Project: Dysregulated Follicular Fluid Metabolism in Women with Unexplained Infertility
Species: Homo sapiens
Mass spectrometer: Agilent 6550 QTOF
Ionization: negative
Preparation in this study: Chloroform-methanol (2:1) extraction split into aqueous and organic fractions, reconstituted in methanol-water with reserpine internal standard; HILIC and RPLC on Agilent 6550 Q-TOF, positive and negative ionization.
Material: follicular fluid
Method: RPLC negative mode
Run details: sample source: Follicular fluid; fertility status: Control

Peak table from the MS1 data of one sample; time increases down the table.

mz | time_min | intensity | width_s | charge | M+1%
264.9853 | 21.62 | 3.3e2 | 9 | - | -
170.8287 | 21.63 | 6.4e2 | 20 | - | -
176.9136 | 21.63 | 5.1e2 | 11 | - | -
165.8325 | 21.63 | 5.0e2 | 66 | - | -
134.9143 | 21.63 | 4.5e2 | 14 | - | -
192.9268 | 21.67 | 8.5e2 | 20 | - | -
228.9539 | 21.67 | 4.8e2 | 9 | - | -
120.9333 | 21.67 | 4.1e2 | 37 | - | -
212.8902 | 21.67 | 3.3e2 | 12 | - | -
217.8422 | 21.69 | 6.6e2 | 11 | - | -
202.7974 | 21.69 | 5.1e2 | 10 | - | -
270.8549 | 21.69 | 3.6e2 | 13 | - | -
210.8377 | 21.69 | 3.4e2 | 9 | - | -
166.9187 | 21.72 | 1.2e3 | 44 | - | -
230.8455 | 21.72 | 4.7e2 | 7 | - | -
176.8298 | 21.74 | 6.9e2 | 18 | - | -
266.7960 | 21.74 | 5.4e2 | 8 | - | -
186.8652 | 21.74 | 5.0e2 | 7 | - | -
216.9848 | 21.74 | 4.8e2 | 10 | - | -
177.8364 | 21.74 | 4.6e2 | 5 | - | -
292.9772 | 21.74 | 3.1e2 | 17 | - | -
248.9849 | 21.74 | 2.6e2 | 14 | - | -
180.9670 | 21.76 | 8.6e2 | 20 | - | -
141.8641 | 21.76 | 7.9e2 | 10 | - | -
110.9040 | 21.76 | 6.5e2 | 30 | - | -
202.8230 | 21.76 | 6.2e2 | 13 | - | -
236.9743 | 21.76 | 4.7e2 | 7 | - | -
356.9113 | 21.76 | 3.8e2 | 12 | - | -
140.9144 | 21.77 | 5.7e2 | 10 | - | -
246.9759 | 21.77 | 4.6e2 | 8 | - | -
155.9058 | 21.77 | 3.4e2 | 11 | - | -
234.9246 | 21.79 | 1.2e3 | 49 | - | -
220.9802 | 21.79 | 4.6e2 | 14 | - | -
236.9911 | 21.79 | 4.2e2 | 13 | - | -
154.9876 | 21.79 | 4.0e2 | 10 | - | -
212.8504 | 21.79 | 4.0e2 | 27 | - | -
192.8733 | 21.79 | 3.5e2 | 9 | - | -
154.9424 | 21.81 | 9.4e2 | 10 | - | -
178.9705 | 21.81 | 6.1e2 | 9 | - | -
258.7598 | 21.81 | 3.4e2 | 6 | - | -
171.0082 | 21.81 | 2.9e2 | 18 | - | -
208.8981 | 21.82 | 9.0e2 | 47 | - | -
162.0144 | 21.82 | 7.4e2 | 75 | - | -
157.8531 | 21.82 | 7.0e2 | 6 | - | -
170.9412 | 21.82 | 6.1e2 | 31 | - | -
266.7848 | 21.82 | 5.5e2 | 11 | - | -
204.9847 | 21.82 | 5.3e2 | 5 | - | -
196.9386 | 21.82 | 3.9e2 | 11 | - | -
288.8658 | 21.82 | 2.8e2 | 8 | - | -
158.8877 | 21.84 | 9.8e2 | 59 | - | -
306.9317 | 21.84 | 3.9e2 | 11 | - | -
102.9526 | 21.84 | 3.3e2 | 9 | - | -
174.9163 | 21.86 | 1.3e3 | 23 | - | -
185.8699 | 21.86 | 5.7e2 | 37 | - | -
103.9159 | 21.86 | 4.7e2 | 34 | - | -
238.8901 | 21.86 | 4.0e2 | 11 | - | -
242.9802 | 21.87 | 8.8e2 | 43 | - | -
232.9193 | 21.87 | 6.7e2 | 7 | - | -
112.9013 | 21.87 | 5.8e2 | 32 | - | -
194.9227 | 21.87 | 4.8e2 | 35 | - | -
346.8821 | 21.89 | 1.1e3 | 46 | - | -
192.8833 | 21.89 | 5.6e2 | 8 | - | -
270.7916 | 21.89 | 4.8e2 | 30 | - | -
141.8666 | 21.93 | 7.4e2 | 8 | - | -
212.8890 | 21.93 | 4.6e2 | 13 | - | -
298.8977 | 21.93 | 3.6e2 | 19 | - | -
253.8193 | 21.93 | 3.5e2 | 27 | - | -
206.8154 | 21.93 | 3.1e2 | 8 | - | -
178.9743 | 21.94 | 7.0e2 | 22 | - | -
256.8130 | 21.94 | 4.9e2 | 19 | - | -
146.9827 | 21.94 | 4.7e2 | 12 | - | -
276.9856 | 21.94 | 3.4e2 | 7 | - | -
348.8804 | 21.96 | 6.9e2 | 40 | - | -
210.9446 | 21.96 | 5.6e2 | 16 | - | -
315.8256 | 21.96 | 5.3e2 | 34 | - | -
302.9821 | 21.96 | 3.1e2 | 14 | - | -
296.9013 | 21.98 | 7.0e2 | 58 | - | -
204.9834 | 21.98 | 5.7e2 | 16 | - | -
254.9827 | 21.99 | 7.2e2 | 9 | - | -
176.9127 | 21.99 | 5.3e2 | 6 | - | -
143.8823 | 22.01 | 1.0e3 | 51 | - | -
358.9874 | 22.01 | 3.1e2 | 11 | - | -
234.9271 | 22.03 | 1.3e3 | 12 | - | -
278.9345 | 22.03 | 3.8e2 | 6 | - | -
200.9568 | 22.03 | 3.2e2 | 9 | - | -
218.9244 | 22.04 | 1.0e3 | 74 | - | -
180.9673 | 22.04 | 8.5e2 | 12 | - | -
228.9556 | 22.04 | 6.5e2 | 18 | - | -
202.7972 | 22.04 | 6.0e2 | 18 | - | -
266.7887 | 22.06 | 5.3e2 | 9 | - | -
317.8236 | 22.06 | 3.9e2 | 13 | - | -
148.9452 | 22.06 | 3.7e2 | 11 | - | -
181.8913 | 22.06 | 3.5e2 | 22 | - | -
282.9771 | 22.06 | 3.4e2 | 9 | - | -
255.2253 | 22.08 | 1.1e3 | 63 | - | -
110.9055 | 22.08 | 7.6e2 | 15 | - | -
256.8144 | 22.08 | 6.3e2 | 16 | - | -
256.7617 | 22.08 | 6.2e2 | 45 | - | -
246.9878 | 22.08 | 4.5e2 | 9 | - | -
202.8229 | 22.08 | 3.8e2 | 15 | - | -
